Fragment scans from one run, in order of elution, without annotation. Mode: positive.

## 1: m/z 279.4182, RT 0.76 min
peak_mz <- c(149.1274, 163.1764, 201.1149, 205.1081, 215.1986, 219.1499, 261.1656)
rel_int <- c(1000, 21, 122, 422, 90, 769, 60)

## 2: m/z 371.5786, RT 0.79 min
peak_mz <- c(147.1781, 223.1796, 241.0573, 241.3012, 259.2457, 354.2692, 355.1365)
rel_int <- c(1000, 118, 84, 154, 470, 64, 91)

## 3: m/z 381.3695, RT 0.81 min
peak_mz <- c(149.1220, 163.1566, 173.1442, 179.1008, 181.1575, 197.1346, 199.1742, 201.1584, 205.1653, 207.2007, 215.1740, 225.1835, 229.2095, 243.1903, 261.1960, 275.2141, 279.2273, 363.2906)
rel_int <- c(63, 65, 87, 101, 355, 557, 155, 133, 106, 75, 653, 460, 128, 1000, 863, 187, 70, 91)

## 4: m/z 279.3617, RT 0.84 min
peak_mz <- c(139.1171, 149.1482, 173.1173, 191.1393, 201.1242, 205.1284, 219.1337, 223.1979, 251.1483, 261.2583)
rel_int <- c(30, 1000, 35, 40, 73, 699, 725, 24, 26, 82)

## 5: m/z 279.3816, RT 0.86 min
peak_mz <- c(149.1172, 191.1169, 201.1321, 204.8312, 205.1589, 217.1793, 219.0770, 225.0855)
rel_int <- c(1000, 44, 78, 49, 460, 20, 482, 35)

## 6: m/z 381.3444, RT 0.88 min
peak_mz <- c(163.1866, 169.2208, 173.2159, 179.1909, 181.1545, 183.1516, 187.2349, 197.1736, 199.2225, 201.2050, 215.1716, 225.1562, 229.1719, 243.1728, 261.1780, 275.1552, 279.2758, 293.2772)
rel_int <- c(368, 117, 115, 109, 298, 130, 103, 453, 241, 162, 691, 182, 182, 1000, 781, 288, 108, 104)

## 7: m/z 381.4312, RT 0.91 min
peak_mz <- c(163.1741, 169.2212, 173.1388, 179.2075, 181.1694, 183.1628, 187.0802, 197.1428, 199.1929, 201.1335, 215.2031, 225.1841, 229.2177, 233.1592, 243.1659, 247.2142, 261.1807, 293.2110)
rel_int <- c(176, 200, 137, 223, 356, 124, 132, 362, 120, 227, 483, 250, 110, 109, 882, 114, 1000, 242)

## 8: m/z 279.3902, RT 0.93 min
peak_mz <- c(149.1315, 165.0352, 167.0418, 191.1631, 201.0857, 205.1508, 215.2167, 219.1151, 223.1832)
rel_int <- c(1000, 37, 25, 33, 98, 282, 104, 521, 95)

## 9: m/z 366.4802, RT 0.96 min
peak_mz <- c(157.1481, 161.2055, 173.2105, 197.1443, 199.2060, 200.8358, 201.2227, 215.1840, 224.9607, 243.1678, 261.1674, 261.8669, 307.2421, 320.2109, 331.2503, 349.2178)
rel_int <- c(26, 49, 26, 68, 88, 20, 24, 184, 27, 531, 270, 41, 21, 22, 1000, 196)

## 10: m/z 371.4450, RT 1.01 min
peak_mz <- c(131.0859, 151.1793, 187.1168, 219.1479, 222.9625, 223.1951, 241.2702, 259.2734, 354.2125, 355.1122)
rel_int <- c(103, 36, 56, 27, 61, 28, 272, 1000, 179, 118)

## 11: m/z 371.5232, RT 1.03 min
peak_mz <- c(110.9028, 129.1611, 147.1236, 148.1146, 233.1796, 241.2185, 245.2106, 259.2646, 268.9917, 287.2136, 354.2872, 355.2834)
rel_int <- c(29, 1000, 337, 32, 30, 157, 27, 235, 36, 55, 30, 100)

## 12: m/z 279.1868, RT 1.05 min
peak_mz <- c(149.1269, 187.1500, 191.1326, 201.2009, 204.8459, 205.1520, 219.1434, 223.0495, 260.2106, 261.1853)
rel_int <- c(1000, 34, 22, 82, 63, 301, 508, 21, 31, 20)

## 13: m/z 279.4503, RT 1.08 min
peak_mz <- c(149.1251, 201.0899, 205.1425, 219.1659, 223.1888)
rel_int <- c(1000, 26, 531, 562, 58)

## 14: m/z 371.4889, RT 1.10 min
peak_mz <- c(129.1655, 147.1475, 181.1482, 241.2263, 259.2026, 283.2420, 311.3047, 354.1805, 355.1293)
rel_int <- c(1000, 789, 21, 173, 331, 36, 23, 34, 66)

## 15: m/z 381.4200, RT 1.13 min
peak_mz <- c(157.2048, 169.1894, 171.1477, 173.1768, 181.1763, 183.1539, 184.1678, 187.1792, 197.1839, 199.1353, 201.1637, 215.2039, 225.1553, 243.1896, 261.1940, 275.2012, 279.1517, 293.2114)
rel_int <- c(195, 210, 144, 140, 315, 133, 141, 128, 543, 164, 129, 551, 339, 1000, 792, 256, 193, 218)

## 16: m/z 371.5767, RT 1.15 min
peak_mz <- c(129.1569, 131.1169, 147.1455, 177.2004, 223.1798, 241.2701, 259.2728, 330.6802, 355.1423, 356.0489)
rel_int <- c(1000, 24, 552, 43, 35, 203, 313, 32, 101, 32)

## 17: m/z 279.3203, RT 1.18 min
peak_mz <- c(149.1457, 159.1480, 167.1913, 197.1483, 204.1925, 204.7618, 205.0930, 206.9922, 219.1009, 223.2145, 249.9291, 251.2104, 261.1996)
rel_int <- c(1000, 29, 31, 24, 31, 73, 936, 30, 407, 89, 27, 27, 40)

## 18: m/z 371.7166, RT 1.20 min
peak_mz <- c(129.1620, 131.1483, 147.1492, 240.7546, 241.2645, 259.2422, 315.0858, 353.3360, 354.2797, 355.1425, 356.1173)
rel_int <- c(1000, 29, 923, 25, 371, 464, 22, 20, 120, 138, 38)

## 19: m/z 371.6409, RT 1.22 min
peak_mz <- c(129.1561, 147.1558, 151.1795, 240.9644, 241.2596, 259.2143, 315.2421, 353.3052, 354.2465, 355.0612)
rel_int <- c(1000, 531, 27, 39, 198, 420, 23, 38, 26, 35)

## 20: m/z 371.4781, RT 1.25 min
peak_mz <- c(129.1677, 147.1656, 240.9182, 259.2700, 355.0917)
rel_int <- c(1000, 508, 22, 451, 43)

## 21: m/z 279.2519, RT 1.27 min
peak_mz <- c(149.1539, 175.0948, 183.1795, 191.2317, 201.0896, 204.2365, 205.1502, 209.0233, 219.1341, 243.2132, 261.1779)
rel_int <- c(1000, 38, 48, 22, 78, 47, 530, 58, 381, 24, 26)

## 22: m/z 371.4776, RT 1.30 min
peak_mz <- c(129.1723, 147.1443, 241.2133, 259.2515, 294.3669, 309.3357, 314.3053, 354.2919)
rel_int <- c(1000, 727, 183, 383, 27, 35, 21, 28)

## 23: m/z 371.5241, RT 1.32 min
peak_mz <- c(131.0855, 147.1914, 223.1796, 241.1570, 259.2572, 287.3357, 329.9297, 343.9604, 353.2500, 354.3043, 356.2106)
rel_int <- c(24, 1000, 23, 276, 461, 42, 34, 25, 31, 32, 49)

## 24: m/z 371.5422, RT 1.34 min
peak_mz <- c(110.8773, 129.1527, 147.1859, 205.2418, 241.2171, 259.2354, 335.3358, 354.3471, 355.1148)
rel_int <- c(42, 1000, 721, 22, 176, 430, 24, 39, 52)

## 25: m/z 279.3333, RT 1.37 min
peak_mz <- c(149.1159, 187.1483, 191.1342, 201.1335, 205.1459, 219.1367, 223.0910, 243.1792)
rel_int <- c(1000, 28, 71, 66, 412, 668, 155, 43)

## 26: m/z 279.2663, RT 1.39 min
peak_mz <- c(149.1132, 187.2109, 201.1751, 205.1217, 215.2417, 219.1385, 225.2418, 235.0859, 243.2731, 261.1699)
rel_int <- c(1000, 25, 50, 503, 49, 522, 56, 52, 31, 108)

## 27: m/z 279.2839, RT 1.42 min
peak_mz <- c(149.1069, 167.0369, 187.1170, 191.1483, 201.1331, 205.1742, 219.1326, 220.0230, 236.8982, 243.2491, 247.1166, 260.2422, 261.2047, 263.1481)
rel_int <- c(1000, 55, 87, 33, 161, 491, 548, 30, 76, 34, 24, 33, 44, 25)

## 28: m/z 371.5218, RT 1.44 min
peak_mz <- c(142.8339, 147.1752, 241.2438, 259.2120, 326.9295, 354.2840, 355.2064)
rel_int <- c(31, 1000, 276, 420, 58, 133, 55)

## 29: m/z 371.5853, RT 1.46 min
peak_mz <- c(147.1638, 157.1907, 223.1544, 239.8055, 240.9027, 241.2226, 259.2490, 274.9606, 347.6793, 354.2505, 355.1045)
rel_int <- c(1000, 64, 28, 25, 115, 368, 602, 26, 28, 163, 94)

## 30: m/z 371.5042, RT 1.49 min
peak_mz <- c(129.1710, 147.1552, 155.1483, 241.2476, 259.2166, 312.9612, 354.2432, 355.1357)
rel_int <- c(1000, 492, 24, 269, 526, 25, 78, 39)

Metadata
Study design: Plant-insect interaction between Tithonia diversifolia and the butterfly Chlosyne lacinia was profiled by untargeted LC-MS/MS. Extracts of plant leaves and of insect feces, larvae, pupae, butterflies and eggs were compared to follow how plant metabolites are processed.
Method: positive mode, ion trap
Run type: blank
Dataset: C.lacinia e T. diversifolia
